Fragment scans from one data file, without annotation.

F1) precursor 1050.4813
+++ >50%: 841.571 963.583

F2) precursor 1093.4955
+++ >50%: 963.583
++ 10-50%: 873.751

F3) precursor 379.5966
+++ >50%: 173.133 197.132 239.179
++ 10-50%: 187.148 213.163 247.180 275.175 317.174 361.235

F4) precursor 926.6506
+++ >50%: 379.335

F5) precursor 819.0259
+++ >50%: 574.955 595.976 642.958
++ 10-50%: 510.915 543.065 658.951

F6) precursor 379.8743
+++ >50%: 173.133 197.132 239.179
++ 10-50%: 149.132 187.148 239.127 247.180 267.206 361.235 369.241

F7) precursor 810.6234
+++ >50%: 442.423
++ 10-50%: 500.203

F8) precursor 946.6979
+++ >50%: 946.697

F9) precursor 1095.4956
+++ >50%: 620.174
++ 10-50%: 996.487

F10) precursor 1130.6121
+++ >50%: 559.276 1130.610
++ 10-50%: 818.226

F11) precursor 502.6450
+++ >50%: 362.191
++ 10-50%: 376.206

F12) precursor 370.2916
+++ >50%: 212.985 278.023
++ 10-50%: 167.985 177.972 249.071 261.020 289.016 306.019 317.011 330.006 335.022 352.025
+ <10%: 295.026 295.076

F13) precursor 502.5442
+++ >50%: 210.111 362.191 502.543
++ 10-50%: 376.206

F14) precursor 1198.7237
+++ >50%: 1198.723

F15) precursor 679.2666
+++ >50%: 626.583 672.482
++ 10-50%: 626.479 636.492 641.386 663.506 679.266
+ <10%: 343.060

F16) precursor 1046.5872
+++ >50%: 1031.578

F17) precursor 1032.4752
+++ >50%: 995.597
++ 10-50%: 835.570
+ <10%: 395.331 984.715 1011.575

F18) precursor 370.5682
+++ >50%: 194.975 212.985
++ 10-50%: 95.049 123.045 167.985 177.972 278.023 289.016 306.019 352.025
+ <10%: 67.054 249.071 261.020 295.026 317.011 330.006 335.022

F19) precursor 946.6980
+++ >50%: 946.698

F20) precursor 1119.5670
+++ >50%: 1029.531
++ 10-50%: 515.317

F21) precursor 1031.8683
+++ >50%: 229.144 1026.623 1031.866

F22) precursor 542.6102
+++ >50%: 278.162
++ 10-50%: 260.150 348.179 477.319 535.301
+ <10%: 441.285 542.609

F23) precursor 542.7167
+++ >50%: 278.162
++ 10-50%: 260.150 348.179 477.319 535.301
+ <10%: 441.285

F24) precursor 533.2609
+++ >50%: 345.240 353.209

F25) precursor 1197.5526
+++ >50%: 498.385
++ 10-50%: 991.561
+ <10%: 1065.674

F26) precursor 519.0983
+++ >50%: 238.976 278.981 298.997
++ 10-50%: 222.980 361.039 379.050 411.024 423.000 519.098

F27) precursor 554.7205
+++ >50%: 298.275 492.341
++ 10-50%: 330.208 421.304 536.502
+ <10%: 336.195 446.334 488.480

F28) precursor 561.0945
+++ >50%: 425.158 443.168 509.219
++ 10-50%: 277.989 557.198
+ <10%: 308.078 344.100 385.268 433.043

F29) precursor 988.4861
+++ >50%: 395.331 594.162
++ 10-50%: 520.362 576.150 939.685 952.463 970.475
+ <10%: 538.095 881.646

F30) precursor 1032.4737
+++ >50%: 652.166
++ 10-50%: 895.657
+ <10%: 1032.473
